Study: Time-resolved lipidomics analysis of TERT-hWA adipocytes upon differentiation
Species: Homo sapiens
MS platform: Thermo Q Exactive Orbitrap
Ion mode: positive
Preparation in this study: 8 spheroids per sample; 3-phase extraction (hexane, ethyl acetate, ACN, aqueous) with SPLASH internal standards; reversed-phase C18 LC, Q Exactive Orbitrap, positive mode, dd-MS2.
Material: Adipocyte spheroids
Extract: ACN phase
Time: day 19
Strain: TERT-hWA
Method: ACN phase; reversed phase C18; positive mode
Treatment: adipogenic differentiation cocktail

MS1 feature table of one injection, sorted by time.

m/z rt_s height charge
330.2641 446 3.2e4 -
915.6697 448 1.8e5 1
534.3952 448 1.1e5 1
558.8577 448 8.8e4 -
534.4527 448 8.5e4 -
684.8042 448 5.4e4 -
762.8210 448 4.1e4 -
859.6069 451 1.2e5 1
376.3790 451 6.0e4 -
567.8924 451 4.0e4 -
521.4407 451 3.8e4 -
834.7664 451 3.8e4 -
447.3151 451 3.6e4 -
447.3800 451 3.5e4 -
492.4431 451 2.9e4 -
340.2122 451 2.8e4 -
262.2532 451 2.7e4 -
640.8344 454 7.1e4 -
571.3784 454 4.8e4 -
514.8763 454 4.5e4 -
709.8258 454 4.2e4 -
332.9159 454 4.0e4 -
316.1756 454 3.4e4 -
328.2484 454 3.4e4 -
252.1814 454 3.3e4 -
332.2435 454 3.0e4 -
787.8419 454 2.9e4 -
605.4761 456 9.4e4 -
269.0746 456 5.3e4 -
818.7821 456 4.8e4 -
385.1843 456 3.3e4 -
635.8795 456 3.3e4 -
283.1906 456 3.0e4 -
564.8151 456 2.9e4 -
614.8195 459 9.4e4 -
437.8756 459 8.5e4 -
472.4379 459 6.3e4 -
427.8472 459 3.5e4 -
469.3646 459 3.0e4 -
453.8616 459 2.7e4 -
273.1389 459 2.6e4 -
682.8071 462 8.6e4 -
300.1810 462 4.1e4 -
427.3803 462 3.3e4 -
886.7695 462 3.3e4 -
327.1785 462 3.1e4 -
307.8571 462 3.0e4 -
257.1366 462 2.6e4 -
326.2542 464 2.9e4 -
546.8321 467 1.2e5 -
778.5394 467 9.2e4 1
307.1903 467 5.9e4 -
582.8633 467 3.3e4 -
672.7784 467 2.9e4 -
728.5237 469 6.1e4 -
764.5448 469 5.7e4 -
777.8131 469 3.2e4 -
343.1734 469 2.7e4 -
381.1891 469 2.6e4 -
752.7915 472 4.9e4 -
974.8146 472 3.0e4 -
830.8087 472 2.9e4 -
463.3194 475 7.8e4 -
265.1802 475 2.9e4 -
463.3691 475 2.9e4 -
265.1430 475 2.8e4 -
499.3193 477 1.5e5 1
575.5044 477 1.1e5 -
857.5163 477 8.9e4 -
835.5346 477 7.1e4 -
448.4369 477 5.9e4 -
400.2336 477 3.4e4 -
853.4825 480 1.6e5 1
618.4506 480 7.6e4 -
340.9309 480 3.3e4 -
311.1844 480 2.8e4 -
308.2073 480 2.8e4 -
325.1997 480 2.7e4 -
443.3351 480 2.3e4 -
902.5765 483 9.9e4 -
881.5155 483 5.9e4 -
332.2435 483 3.1e4 -
309.1677 483 2.6e4 -
662.5128 485 4.1e4 -
964.7861 485 3.6e4 -
282.8351 485 3.0e4 -
330.2282 485 2.6e4 -
400.9036 488 4.6e4 -
336.2385 488 3.2e4 -
804.5548 491 1.5e5 1
638.4428 491 3.1e4 -
544.4582 493 1.8e5 1
756.4798 493 1.5e5 1
537.3564 493 9.9e4 -
778.4618 493 9.0e4 -
800.4436 493 5.2e4 -
760.5139 493 5.0e4 -
468.8908 493 3.9e4 -
620.7764 493 2.9e4 -
686.1833 496 1.9e5 1
393.3396 496 6.2e4 -
738.5297 496 5.9e4 -
784.5140 496 4.8e4 -
536.8790 496 3.0e4 -
475.3791 499 5.8e4 -
296.2075 499 2.8e4 -
702.5374 499 2.7e4 -
654.2479 502 1.6e5 1
483.2917 502 4.2e4 -
322.2956 502 2.9e4 -
896.7984 504 6.1e4 -
497.3612 504 5.0e4 -
273.1391 504 3.2e4 -
604.7907 504 3.2e4 -
606.7888 504 2.8e4 -
427.8471 507 3.0e4 -
830.5772 510 7.9e4 -
576.4663 512 1.4e5 -
803.5439 512 4.3e4 -
369.1890 512 3.6e4 -
344.2072 512 3.6e4 -
697.5267 512 3.4e4 -
283.1156 512 2.9e4 -
724.5079 515 1.0e5 1
569.3856 515 6.3e4 -
679.4500 515 5.7e4 -
888.4963 515 4.8e4 -
696.4761 515 4.1e4 -
302.2329 515 3.5e4 -
252.1812 515 3.0e4 -
807.5741 518 5.2e4 -
731.4742 518 3.6e4 -
313.2359 518 3.3e4 -
279.1801 518 3.0e4 -
309.2836 518 2.9e4 -
431.2384 520 3.9e4 -
377.3270 520 3.2e4 -
659.5140 520 2.8e4 -
732.4568 523 1.5e5 1
794.4923 523 9.5e4 -
874.5577 523 8.4e4 1
588.4057 523 5.9e4 -
768.4944 523 5.4e4 -
723.5423 523 4.0e4 -
406.2444 523 4.0e4 -
703.5670 523 3.9e4 -
286.2744 523 3.7e4 -
292.2121 523 3.5e4 -
404.2650 523 3.5e4 -
397.1839 523 2.9e4 -
330.3005 523 2.9e4 -
854.5132 526 1.4e5 1
922.5008 526 1.3e5 -
787.6199 526 1.3e5 -
800.4435 526 7.1e4 -
738.5076 526 6.8e4 -
569.5419 526 6.1e4 -
404.4103 526 4.7e4 -
352.2483 526 3.8e4 -
271.1534 526 3.4e4 -
283.1757 526 3.3e4 -
308.2072 526 2.8e4 -
990.4886 528 6.6e4 -
777.5386 528 5.6e4 -
393.2880 528 5.4e4 -
778.5379 528 5.0e4 -
283.1905 528 3.6e4 -
332.2434 528 3.5e4 -
560.4237 528 3.4e4 -
259.1524 528 3.3e4 -
326.2688 528 2.9e4 -
904.5918 531 5.6e4 -
283.1525 531 4.4e4 -
252.9975 531 3.9e4 -
294.1918 531 3.5e4 -
339.2890 531 3.4e4 -
392.2655 531 3.4e4 -
322.2954 531 3.3e4 -
792.5763 534 1.0e5 1
878.5760 534 7.4e4 -
276.1809 534 3.6e4 -
340.2119 534 2.9e4 -
257.0999 534 2.8e4 -
379.2529 534 2.8e4 -
481.4735 536 6.2e4 -
536.8792 536 3.0e4 -
374.2541 536 3.0e4 -
309.1676 536 2.6e4 -
538.8003 539 2.9e4 -
635.8799 539 2.9e4 -
480.1585 539 2.8e4 -
281.1363 539 2.8e4 -
363.9303 542 6.3e4 -
308.2072 542 3.2e4 -
416.8131 542 3.0e4 -
317.8859 542 2.7e4 -
329.1575 544 5.8e4 -
499.2895 544 5.5e4 -
715.5111 544 3.7e4 -
803.5440 544 3.4e4 -
271.1903 544 2.9e4 -
949.5015 547 9.3e4 -
251.1273 547 4.0e4 -
285.1312 550 5.2e4 -
420.2603 550 3.7e4 -
479.3945 550 2.9e4 -
331.2232 552 4.2e4 -
470.8127 552 3.1e4 -
904.5920 555 1.2e5 1
745.5586 555 7.2e4 1
629.3726 555 3.9e4 -
276.2173 555 3.9e4 -
253.2162 555 3.4e4 -
276.8787 555 3.2e4 -
431.9180 558 7.3e4 -
567.8924 558 4.1e4 -
400.9036 558 3.6e4 -
504.4996 558 3.6e4 -
381.3414 558 3.2e4 -
273.1390 558 2.8e4 -
312.3265 558 2.8e4 -
760.8230 560 1.3e5 -
341.1576 560 5.0e4 -
719.8550 560 4.2e4 -
295.1157 560 3.7e4 -
327.3818 560 3.4e4 -
385.1540 560 3.1e4 -
770.8518 563 1.2e5 -
646.4819 563 1.1e5 1
766.5612 563 7.6e4 -
714.5438 563 5.7e4 -
688.5246 563 5.7e4 -
350.9875 563 4.6e4 -
776.8074 563 4.6e4 -
408.9188 563 3.7e4 -
367.1733 563 3.4e4 -
319.2243 563 3.1e4 -
366.2641 563 2.9e4 -
830.8078 563 2.9e4 -
554.4792 566 1.4e5 -
447.9047 566 1.3e5 -
672.4969 566 9.6e4 -
651.8674 566 5.7e4 -
719.5714 566 5.0e4 -
788.5448 566 4.7e4 -
468.8907 566 3.1e4 -
757.4449 568 1.4e5 -
784.5113 568 1.4e5 1
572.4891 568 1.3e5 -
760.2019 568 1.1e5 1
780.5201 568 9.0e4 -
806.4928 568 7.9e4 -
828.4748 568 4.5e4 -
325.1627 568 3.9e4 -
536.8037 568 3.2e4 -
328.2484 568 3.0e4 -
381.1891 568 3.0e4 -
702.8644 571 1.8e5 -
383.2220 571 1.8e5 -
592.4581 571 1.8e5 -
832.5862 571 1.6e5 1
585.3560 571 9.3e4 -
838.8394 571 7.6e4 -
565.3878 571 7.5e4 -
297.1851 571 6.6e4 -
666.6041 571 4.8e4 -
812.5451 571 4.0e4 -
777.8127 571 3.8e4 -
400.8279 571 3.6e4 -
352.1031 571 3.4e4 -
283.2260 571 3.1e4 -
505.8634 573 7.1e4 -
728.2666 573 6.1e4 -
640.5879 573 5.6e4 -
349.0604 573 5.0e4 -
399.1784 573 4.4e4 -
327.1784 573 3.9e4 -
339.1418 573 3.8e4 -
310.9132 573 3.5e4 -
964.7860 573 3.4e4 -
820.7793 573 3.3e4 -
484.8013 573 2.8e4 -
828.8106 576 8.0e4 -
327.1419 576 5.1e4 -
299.1470 576 4.7e4 -
348.9905 576 4.6e4 -
818.7820 576 4.5e4 -
391.1078 576 4.5e4 -
673.5019 576 3.5e4 -
703.5460 576 3.4e4 -
283.1156 576 3.2e4 -
844.7945 576 3.1e4 -
692.8358 579 1.6e5 -
583.8799 579 7.2e4 -
446.8883 579 5.8e4 -
906.8272 579 5.0e4 -
337.2350 579 3.4e4 -
343.1732 579 2.9e4 -
716.5572 581 5.3e4 -
499.9053 581 5.3e4 -
714.5073 587 1.3e5 -
313.1623 587 6.4e4 -
690.5430 587 6.2e4 -
261.1102 587 5.7e4 -
258.1704 587 5.2e4 -
385.1842 587 3.9e4 -
738.5775 589 1.3e5 -
818.5871 589 7.0e4 -
748.5297 589 5.2e4 -
377.3267 589 3.3e4 -
722.5114 592 1.9e5 1
793.5438 592 1.8e5 1
1120.3078 592 1.4e5 2
834.6005 592 1.3e5 1
702.5412 592 1.3e5 -
796.5240 592 1.2e5 -
896.6055 592 9.2e4 -
964.5895 592 7.7e4 -
729.0550 592 6.5e4 -
1016.4559 592 5.4e4 -
771.0919 592 4.8e4 -
828.5491 592 3.8e4 -
278.2693 592 3.4e4 -
772.5145 595 1.8e5 1
746.5921 595 1.6e5 2
852.5027 595 1.2e5 -
874.4866 595 1.2e5 -
856.5181 595 1.1e5 2
783.5146 595 1.0e5 -
1121.8142 595 9.3e4 -
948.4673 595 8.7e4 1
1109.8173 595 7.7e4 -
732.3522 595 6.8e4 -
359.2413 595 5.3e4 -
792.0804 595 5.2e4 -
290.1600 595 4.8e4 -
251.1642 595 4.2e4 -
736.6340 595 3.9e4 -
838.4945 597 1.4e5 -
1094.4701 597 9.2e4 -
1154.3016 597 7.3e4 -
265.1797 597 7.3e4 -
742.0291 597 6.7e4 -
851.5035 597 6.3e4 -
379.2518 597 5.2e4 -
1084.4414 597 4.8e4 -
729.5921 600 1.5e5 -
830.5653 600 1.4e5 1
823.0246 600 1.1e5 -
754.4642 600 9.2e4 -
769.0486 600 7.4e4 -
741.0504 600 7.4e4 -
896.4611 600 6.4e4 -
253.2162 600 5.6e4 -
557.4458 600 5.3e4 -
276.1805 600 4.6e4 -
728.6989 600 4.5e4 -
760.4842 603 1.4e5 -
660.4981 603 1.1e5 -
778.9953 603 8.3e4 -
828.4717 603 7.3e4 -
664.4926 603 5.7e4 -
938.4311 606 1.4e5 -
549.4884 606 1.3e5 -
880.4818 606 1.2e5 1
784.4853 606 1.2e5 -
792.4261 606 9.8e4 -
732.7698 606 9.4e4 -
1006.4202 606 7.5e4 -
517.4260 606 7.1e4 -
560.4224 606 4.9e4 -
360.2380 606 4.3e4 -
340.2119 606 3.6e4 -
722.5565 608 1.3e5 -
700.5717 608 9.2e4 -
860.4167 608 6.7e4 -
1074.4109 608 5.8e4 -
672.5266 608 4.2e4 -
384.3470 608 3.5e4 -
292.2119 608 3.4e4 -
344.2070 608 3.2e4 -
293.1962 611 5.0e4 -
350.2172 614 5.1e4 -
268.1544 614 4.6e4 -
470.4206 614 4.5e4 -
286.2014 614 4.1e4 -
828.8111 617 6.0e4 -
583.8806 617 5.6e4 -
626.8460 617 5.4e4 -
299.1469 617 5.1e4 -
369.8879 617 5.1e4 -
328.3209 617 4.9e4 -
373.1394 617 4.9e4 -
327.1415 617 4.8e4 -
274.8814 617 4.4e4 -
342.3003 617 4.4e4 -
380.2796 617 4.3e4 -
261.1102 619 5.6e4 -
341.1573 619 5.5e4 -
494.8300 619 5.4e4 -
